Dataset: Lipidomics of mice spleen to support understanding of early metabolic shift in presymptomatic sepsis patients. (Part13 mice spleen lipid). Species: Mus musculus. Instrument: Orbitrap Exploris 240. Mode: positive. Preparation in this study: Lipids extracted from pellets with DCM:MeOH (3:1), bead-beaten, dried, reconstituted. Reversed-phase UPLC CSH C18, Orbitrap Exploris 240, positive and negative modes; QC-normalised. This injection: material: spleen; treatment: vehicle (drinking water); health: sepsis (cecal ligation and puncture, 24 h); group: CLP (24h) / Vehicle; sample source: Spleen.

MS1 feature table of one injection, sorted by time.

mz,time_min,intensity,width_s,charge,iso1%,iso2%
385.271,1.73,3.0e5,5,1,29,-
344.316,1.74,3.5e5,5,1,23,-
462.313,1.75,5.6e5,3,1,33,-
434.282,1.75,3.0e5,3,1,18,-
402.394,1.79,4.1e5,4,1,30,-
354.337,1.81,1.1e6,6,1,22,-
369.199,1.81,4.1e5,4,1,29,-
427.426,1.81,3.6e5,7,1,33,-
312.362,1.81,3.3e5,5,1,34,-
521.118,1.83,6.9e5,4,1,45,26
496.348,1.83,4.5e5,4,2,39,-
974.662,1.83,4.2e5,4,1,49,-
402.375,1.83,3.2e5,4,1,29,-
584.187,1.83,2.8e5,5,1,47,31
716.552,1.83,2.6e5,5,1,34,-
300.290,1.84,5.3e5,3,1,23,-
626.462,1.84,3.1e5,6,1,36,23
570.400,1.84,2.8e5,5,1,31,-
930.636,1.85,7.6e5,5,1,52,18
370.332,1.85,5.0e5,10,1,28,-
474.335,1.85,3.9e5,5,2,65,-
672.525,1.86,3.9e5,5,1,37,-
523.097,1.88,2.0e6,4,1,52,36
886.610,1.88,1.4e6,5,1,52,15
568.155,1.88,5.4e5,5,1,49,31
540.124,1.88,4.8e5,8,1,48,35
540.160,1.89,4.5e5,4,1,50,35
408.293,1.90,1.8e6,4,1,26,3
470.215,1.90,9.7e5,3,1,23,48
842.584,1.91,2.2e6,5,1,49,13
369.384,1.91,7.2e5,5,1,24,-
628.499,1.91,4.6e5,5,1,35,-
427.303,1.92,8.3e5,4,1,22,-
387.311,1.92,5.6e5,4,1,26,-
546.353,1.92,4.0e5,5,1,36,-
450.379,1.92,3.4e5,4,1,33,-
798.557,1.95,2.2e6,4,1,51,14
454.389,1.95,1.2e6,4,-,-,-
584.473,1.95,6.2e5,3,1,40,-
846.615,1.95,4.8e5,3,1,52,-
354.337,1.96,1.1e6,3,-,-,-
336.326,1.96,4.2e5,3,-,-,-
326.305,1.96,2.7e5,3,-,-,-
430.389,1.98,1.3e6,5,-,-,-
802.589,1.98,7.3e5,3,-,-,-
754.532,1.99,2.3e6,5,1,73,-
550.387,1.99,8.6e5,3,-,-,-
248.059,2.00,2.6e6,5,-,-,-
226.042,2.00,1.7e6,5,-,-,-
341.055,2.00,1.1e6,5,-,-,-
227.040,2.00,9.8e5,5,-,-,-
503.108,2.01,2.7e6,5,1,35,-
285.009,2.01,2.1e6,5,-,-,-
268.978,2.01,1.6e6,5,-,-,-
581.188,2.01,1.4e6,6,-,-,-
429.089,2.01,1.3e6,6,-,-,-
229.001,2.01,1.2e6,4,-,-,-
536.165,2.01,1.2e6,6,-,-,-
207.033,2.01,9.3e5,5,-,-,-
267.000,2.02,1.9e6,4,-,-,-
227.022,2.03,2.8e6,5,-,-,-
710.506,2.03,1.7e6,3,-,-,-
518.368,2.04,2.5e6,3,-,-,-
546.400,2.04,9.0e5,3,-,-,-
574.432,2.06,2.4e6,4,-,-,-
523.324,2.06,1.6e6,2,-,-,-
496.421,2.06,8.5e5,4,-,-,-
714.537,2.07,1.2e6,4,-,-,-
374.363,2.07,5.5e5,3,-,-,-
667.481,2.08,7.4e5,4,-,-,-
523.098,2.09,9.6e5,3,1,46,30
540.123,2.09,9.0e5,4,1,40,29
568.159,2.09,5.9e5,4,-,-,-
270.316,2.09,5.0e5,3,-,-,-
422.399,2.10,2.8e5,3,-,-,-
452.395,2.11,7.4e5,5,1,28,-
622.453,2.11,3.8e5,4,-,-,-
670.510,2.12,1.2e6,4,1,50,-
645.466,2.12,3.2e5,4,2,60,-
372.347,2.12,2.9e5,5,1,30,-
728.624,2.14,4.3e5,2,-,-,-
623.454,2.14,3.6e5,4,-,-,-
331.227,2.15,5.1e5,4,1,24,-
832.570,2.15,3.3e5,7,-,-,-
678.470,2.15,3.2e5,6,1,41,-
562.374,2.15,3.2e5,4,1,30,-
626.484,2.16,1.4e6,5,1,36,8
797.476,2.16,6.7e5,5,1,50,15
219.102,2.16,3.5e5,5,-,-,-
685.577,2.17,3.4e6,6,-,-,-
713.511,2.17,2.6e6,5,1,40,11
313.274,2.17,2.4e6,5,1,21,-
683.543,2.17,2.1e6,3,1,25,-
331.284,2.17,2.0e6,4,1,23,-
735.485,2.17,1.4e6,3,1,50,38
685.520,2.17,1.3e6,5,1,32,6
762.504,2.17,1.3e6,3,1,40,-
714.473,2.17,1.3e6,5,1,50,12
1037.772,2.17,1.1e6,3,1,73,21
680.535,2.17,1.0e6,3,2,91,-
712.515,2.17,6.7e5,5,-,-,-
685.030,2.17,6.6e5,3,-,-,-
729.536,2.17,6.6e5,4,1,61,34
399.259,2.17,6.3e5,6,1,36,-
369.240,2.17,5.8e5,3,1,13,102
704.585,2.17,5.7e5,6,1,47,-
769.472,2.17,4.9e5,5,1,41,-
433.210,2.17,4.5e5,4,-,-,-
798.427,2.17,4.2e5,5,1,49,-
813.501,2.17,3.8e5,3,-,-,-
425.222,2.17,3.6e5,5,1,26,-
651.536,2.17,3.4e5,5,1,45,-
408.368,2.17,3.4e5,5,-,-,-
401.247,2.17,3.3e5,7,1,27,-
729.486,2.17,3.3e5,5,1,58,-
432.227,2.17,3.2e5,4,-,-,-
391.342,2.17,3.0e5,5,-,-,-
413.324,2.17,2.8e5,3,-,-,-
707.503,2.19,3.3e6,7,1,42,-
690.533,2.19,2.9e6,7,-,-,-
447.099,2.19,1.0e6,5,1,38,19
706.507,2.19,6.9e5,7,-,-,-
712.590,2.19,6.0e5,5,1,47,-
499.189,2.20,4.2e5,7,1,36,-
483.226,2.21,6.4e5,7,1,31,-
669.548,2.21,3.6e5,5,-,-,-
597.116,2.22,6.7e5,5,1,58,41
714.605,2.23,2.1e6,4,1,43,-
228.196,2.23,2.0e6,4,1,11,-
582.457,2.23,1.9e6,4,1,37,10
408.308,2.23,1.3e6,4,1,30,-
614.142,2.23,1.2e6,5,1,51,46
713.611,2.23,4.6e5,3,-,-,-
250.178,2.23,4.1e5,5,-,-,-
211.169,2.23,3.8e5,3,-,-,-
728.624,2.23,3.7e5,4,-,-,-
300.145,2.23,3.2e5,42,-,-,-
612.469,2.23,2.6e5,4,-,-,-
431.384,2.24,1.9e6,3,1,31,-
448.185,2.24,1.6e6,5,1,33,22
742.637,2.24,1.4e6,5,-,-,-
541.124,2.24,1.0e6,6,-,-,-
505.087,2.24,8.1e5,5,1,49,31
445.400,2.24,6.9e5,3,1,34,-
424.282,2.24,5.1e5,4,-,-,-
375.096,2.24,4.7e5,5,-,-,-
741.640,2.24,3.8e5,4,-,-,-
431.159,2.24,3.8e5,5,-,-,-
226.180,2.24,3.0e5,5,-,-,-
476.217,2.25,1.7e6,4,1,37,19
459.416,2.25,1.1e6,4,1,29,-
778.674,2.25,3.0e5,3,1,58,-
347.316,2.25,2.9e5,4,-,-,-
690.141,2.26,1.8e6,5,1,59,42
718.172,2.26,6.8e5,5,1,51,50
568.442,2.26,4.0e5,5,-,-,-
702.214,2.26,3.5e5,48,-,-,-
561.053,2.26,2.9e5,5,1,47,-
540.124,2.27,2.2e6,6,-,-,-
542.122,2.27,6.6e5,7,1,38,18
340.357,2.27,2.8e5,4,-,-,-
538.431,2.28,2.2e6,5,1,31,-
523.097,2.28,1.6e6,6,1,43,36
568.155,2.29,8.6e5,6,1,49,33
510.392,2.29,3.9e5,7,1,33,-
538.388,2.32,3.4e5,6,1,31,-
524.415,2.34,4.3e5,4,1,29,-
608.474,2.34,2.6e5,4,1,33,-
494.405,2.35,1.8e6,4,1,30,-
466.329,2.35,1.0e6,5,1,25,5
874.483,2.35,4.6e5,4,1,75,42
725.278,2.35,3.3e5,5,1,57,34
519.139,2.36,1.8e6,5,1,47,30
554.442,2.36,1.6e6,5,1,38,12
424.415,2.36,1.3e6,4,1,27,5
463.131,2.36,9.9e5,7,1,44,-
481.352,2.36,9.6e5,4,1,34,-
498.379,2.36,9.1e5,4,1,31,6
480.157,2.36,7.8e5,5,1,40,23
704.191,2.36,6.8e5,5,1,70,48
547.083,2.36,4.4e5,4,1,42,31
623.064,2.36,2.9e5,4,1,46,31
526.410,2.37,4.4e5,5,1,38,-
597.116,2.39,7.0e5,5,1,46,34
466.426,2.39,4.1e5,4,1,34,-
579.106,2.39,3.3e5,6,1,54,36
480.390,2.40,3.3e5,5,1,30,-
690.141,2.41,1.1e6,5,1,66,51
450.379,2.41,8.2e5,4,1,28,-
433.352,2.41,3.6e5,4,1,29,-
718.173,2.41,3.1e5,4,1,67,53
429.089,2.43,3.1e6,5,1,39,25
582.207,2.43,2.2e6,5,1,54,36
447.099,2.43,1.5e6,5,1,40,24
559.131,2.44,6.6e5,4,1,46,35
575.105,2.44,5.0e5,4,1,52,50
445.400,2.44,4.0e5,5,1,26,-
431.384,2.45,1.1e6,4,1,25,4
459.416,2.45,1.1e6,4,1,29,5
228.196,2.45,8.7e5,4,1,14,-
244.191,2.45,3.3e5,4,-,-,-
250.178,2.45,3.0e5,4,-,-,-
484.436,2.47,7.7e5,4,1,29,-
528.428,2.47,4.9e5,3,1,37,-
704.190,2.50,3.4e5,5,1,73,59
660.484,2.51,5.6e5,6,1,47,14
498.379,2.53,5.4e5,4,1,30,-
554.442,2.54,9.9e5,4,1,37,-
421.195,2.54,4.7e5,4,1,31,-
481.352,2.54,3.1e5,4,1,30,-
526.409,2.54,3.0e5,4,1,30,-
556.458,2.55,1.6e6,9,1,40,7
500.395,2.55,7.6e5,5,1,30,5
483.368,2.55,3.9e5,9,-,-,-
505.350,2.55,2.9e5,9,1,30,-
614.143,2.56,8.4e5,5,1,56,41
597.116,2.56,6.2e5,4,1,55,40
469.081,2.60,1.3e6,4,1,41,23
447.099,2.60,1.0e6,5,1,41,24
429.089,2.60,7.5e5,5,1,39,23
547.402,2.60,7.5e5,4,1,38,10
464.127,2.60,5.7e5,5,1,46,24
485.055,2.60,4.3e5,4,1,38,31
474.313,2.60,3.9e5,4,1,32,-
340.394,2.65,6.4e5,5,1,28,-
410.399,2.66,1.7e6,5,1,26,5
519.139,2.66,5.7e5,11,1,49,-
386.399,2.67,3.2e5,5,1,25,-
690.140,2.68,3.0e5,5,1,61,46
297.279,2.73,2.9e5,5,1,27,-
530.376,2.74,8.6e5,5,1,39,7
457.287,2.74,4.8e5,5,1,30,-
614.179,2.75,2.9e5,5,1,60,43
421.195,2.80,3.2e5,5,1,28,-
284.295,2.80,2.9e5,5,1,17,-
455.334,2.82,4.3e5,5,1,26,-
415.342,2.82,4.2e5,5,1,26,-
614.142,2.87,3.6e5,4,1,56,-
359.028,2.91,1.9e6,6,-,-,-
674.237,2.91,1.1e6,4,-,-,-
285.010,2.93,3.5e6,4,-,-,-
297.083,2.93,2.7e6,6,-,-,-
655.206,2.93,2.6e6,5,-,-,-
227.022,2.93,2.6e6,5,-,-,-
375.095,2.93,2.5e6,5,-,-,-
577.125,2.93,2.0e6,5,-,-,-
429.089,2.94,3.5e6,5,-,-,-
248.059,2.94,2.8e6,4,-,-,-
281.052,2.94,2.2e6,3,-,-,-
315.093,2.94,1.6e6,5,-,-,-
268.978,2.95,2.2e6,6,-,-,-
207.033,2.96,1.9e6,6,-,-,-
764.160,2.99,7.0e5,4,-,-,-
312.362,3.01,1.6e6,5,1,23,-
443.268,3.02,7.7e5,5,-,-,-
367.227,3.02,7.3e5,3,-,-,-
681.496,3.02,4.8e5,3,2,99,-
511.255,3.02,4.3e5,2,-,-,-
597.117,3.02,4.0e5,5,-,-,-
642.174,3.02,3.7e5,5,-,-,-
580.105,3.02,3.5e5,3,1,54,-
747.592,3.03,2.3e6,3,1,57,-
588.418,3.03,1.9e6,5,1,49,-
515.329,3.03,1.5e6,3,1,36,-
310.310,3.03,1.2e6,4,-,-,-
763.566,3.03,7.3e5,3,1,55,-
746.597,3.03,5.3e5,3,-,-,-
371.240,3.03,5.3e5,4,-,-,-
560.386,3.03,4.8e5,5,-,-,-
236.168,3.03,3.2e5,4,-,-,-
892.542,3.03,2.7e5,13,-,-,-
614.142,3.04,3.5e6,5,1,55,38
659.482,3.06,5.0e5,5,2,62,-
300.144,3.06,3.6e5,9,-,-,-
698.541,3.07,3.2e5,3,-,-,-
688.161,3.10,9.6e5,5,1,66,47
671.135,3.10,7.7e5,4,1,61,49
637.468,3.10,4.2e5,5,2,88,-
319.263,3.11,3.5e5,3,-,-,-
764.159,3.12,1.4e6,3,1,67,60
615.456,3.12,4.1e5,4,2,58,-
788.543,3.13,5.6e5,4,1,50,-
548.431,3.13,5.0e5,3,-,-,-
654.514,3.13,3.4e5,4,1,38,-
832.568,3.13,3.3e5,3,-,-,-
822.564,3.13,3.1e5,7,-,-,-
527.220,3.13,2.7e5,7,-,-,-
475.342,3.14,1.4e6,4,1,28,-
497.324,3.14,1.1e6,3,1,26,-
762.569,3.14,6.1e5,6,-,-,-
790.558,3.14,5.7e5,5,-,-,-
816.575,3.14,5.0e5,6,-,-,-
345.206,3.14,4.8e5,4,-,-,-
838.560,3.14,4.0e5,5,1,49,-
825.534,3.14,3.3e5,5,1,51,-
785.548,3.14,3.3e5,5,-,-,-
828.539,3.14,3.3e5,4,1,60,-
854.489,3.14,3.2e5,5,1,46,-
453.253,3.14,3.1e5,6,-,-,-
517.345,3.14,2.9e5,4,-,-,-
464.162,3.14,2.9e5,5,1,38,-
359.316,3.15,3.4e6,4,1,22,-
741.640,3.15,3.3e6,6,-,-,-
763.565,3.15,2.8e6,6,1,46,17
736.597,3.15,2.8e6,3,2,79,-
769.574,3.15,2.3e6,5,1,43,14
746.595,3.15,2.3e6,7,-,-,-
791.548,3.15,2.1e6,3,1,35,29
770.535,3.15,1.8e6,4,1,53,14
397.271,3.15,1.6e6,4,1,21,-
818.565,3.15,1.6e6,3,1,45,-
741.582,3.15,1.5e6,5,1,51,-
785.599,3.15,8.7e5,4,1,55,29
1121.865,3.15,8.2e5,3,1,64,-
760.647,3.15,7.8e5,5,1,40,13
741.092,3.15,7.4e5,3,-,-,-
371.240,3.15,6.9e5,7,1,21,-
376.342,3.15,5.0e5,4,1,29,-
869.562,3.15,4.8e5,3,1,49,-
370.368,3.15,4.2e5,5,-,-,-
840.158,3.15,3.8e5,3,1,53,53
460.258,3.15,3.5e5,3,-,-,-
461.241,3.15,3.3e5,5,-,-,-
763.054,3.15,3.2e5,3,-,-,-
983.710,3.15,3.1e5,3,2,107,-
768.651,3.15,2.7e5,5,-,-,-
341.305,3.16,2.7e6,4,1,24,-
853.539,3.16,7.1e5,5,1,50,21
427.290,3.16,5.6e5,5,1,35,-
768.578,3.16,5.3e5,5,-,-,-
503.328,3.16,3.9e5,4,-,-,-
690.139,3.18,1.5e6,4,1,68,52
310.310,3.18,5.1e5,5,-,-,-
373.080,3.18,4.4e5,3,1,31,-
429.279,3.18,3.6e5,7,1,21,-
593.442,3.18,3.1e5,5,2,62,-
860.600,3.18,2.7e5,5,1,55,-
511.257,3.19,8.0e5,7,-,-,-
814.559,3.19,6.2e5,6,1,51,-
610.489,3.19,4.1e5,3,-,-,-
357.049,3.19,3.4e5,6,-,-,-
640.499,3.19,2.9e5,3,-,-,-
331.248,3.19,2.7e5,7,-,-,-
770.668,3.20,1.8e6,3,1,39,-
336.326,3.20,1.0e6,3,1,20,-
769.671,3.20,5.0e5,3,-,-,-
784.685,3.20,5.0e5,3,-,-,-
798.700,3.21,1.7e6,3,1,52,-
642.175,3.21,8.1e5,3,1,50,-
597.116,3.21,5.7e5,4,1,59,47
658.227,3.21,5.5e5,2,-,-,-
579.105,3.21,4.6e5,8,-,-,-
797.702,3.21,4.4e5,5,-,-,-
571.429,3.21,3.2e5,5,2,65,-
716.401,3.21,3.1e5,5,-,-,-
595.158,3.22,7.9e5,5,-,-,-
772.464,3.22,5.2e5,4,1,56,-
505.178,3.23,2.8e6,3,1,36,20
449.116,3.23,2.0e6,3,1,22,-
656.226,3.23,2.0e6,10,-,-,-
564.251,3.23,8.7e5,4,1,46,37
359.029,3.23,5.7e5,5,-,-,-
203.086,3.23,4.7e5,10,-,-,-
658.203,3.24,2.0e6,3,1,64,48
635.128,3.24,1.1e6,4,1,50,41
672.218,3.24,8.2e5,3,1,57,32
686.235,3.24,7.7e5,3,1,63,42
596.474,3.24,5.6e5,3,-,-,-
543.133,3.24,4.0e5,3,1,44,-
566.462,3.24,3.9e5,4,-,-,-
203.081,3.24,3.8e5,4,-,-,-
549.416,3.24,3.7e5,5,2,61,-
630.172,3.25,2.4e6,3,1,51,55
537.148,3.25,9.6e5,5,-,-,-
324.362,3.25,6.2e5,5,1,23,-
413.267,3.25,4.4e5,5,-,-,-
651.101,3.25,4.2e5,3,1,66,-
403.278,3.25,3.0e5,5,-,-,-
523.096,3.25,2.9e5,3,-,-,-
447.099,3.26,2.9e6,4,1,33,29
582.207,3.26,2.4e6,5,1,51,32
559.131,3.26,1.7e6,4,1,51,35
576.106,3.26,8.9e5,4,-,-,-
415.037,3.26,8.4e5,4,1,36,-
391.284,3.26,8.0e5,4,1,31,-
464.374,3.26,6.7e5,4,1,33,-
436.342,3.26,4.5e5,4,-,-,-
595.135,3.26,3.8e5,3,-,-,-
539.148,3.26,3.7e5,5,-,-,-
621.102,3.26,3.3e5,3,-,-,-
438.379,3.26,3.2e5,23,-,-,-
977.535,3.26,2.9e5,3,1,72,-
536.165,3.26,2.8e5,6,-,-,-
503.108,3.27,3.0e6,4,1,46,27
575.105,3.27,1.4e6,4,-,-,-
596.223,3.27,1.1e6,5,1,56,31
577.104,3.27,5.7e5,4,1,53,-
527.403,3.27,3.5e5,3,2,48,-
524.129,3.29,3.5e6,4,1,43,27
507.103,3.29,2.3e6,4,1,49,28
